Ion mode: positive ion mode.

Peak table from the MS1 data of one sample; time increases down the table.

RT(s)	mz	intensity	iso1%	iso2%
529	182.989	2.7e1	-	-
529	113.018	1.4e1	-	-
530	258.890	3.9e1	-	-
530	303.887	2.6e1	-	-
530	171.989	2.0e1	-	-
530	223.989	8.1e0	-	-
530	111.523	2.3e1	-	-
530	159.969	2.1e1	-	-
531	126.953	1.0e1	-	-
531	282.899	4.9e0	-	-
531	101.007	3.0e0	-	-
531	112.957	1.8e1	-	-
532	277.185	2.3e0	-	-
532	154.990	3.2e1	-	-
533	184.984	2.8e1	-	-
533	127.975	6.8e0	-	-
533	102.101	4.1e0	-	-
533	111.978	4.2e1	-	-
534	256.926	6.1e0	-	-
534	109.026	4.1e0	-	-
534	101.499	4.1e0	-	-
535	156.992	1.8e1	-	-
535	149.962	9.5e0	-	-
535	112.665	3.0e0	-	-
535	364.136	5.1e0	-	-
535	147.984	3.6e0	-	-
536	141.960	8.8e1	-	-
536	111.523	2.6e1	-	-
536	143.962	2.5e1	-	-
536	110.516	4.1e0	-	-
536	114.965	1.8e1	-	-
537	242.878	8.1e0	-	-
537	321.900	4.1e0	-	-
537	288.237	3.0e0	-	-
537	127.973	7.1e0	-	-
538	186.960	6.7e1	-	-
538	137.982	9.1e0	-	-
538	139.025	1.2e1	-	-
538	109.517	4.1e0	-	-
538	110.953	3.0e0	-	-
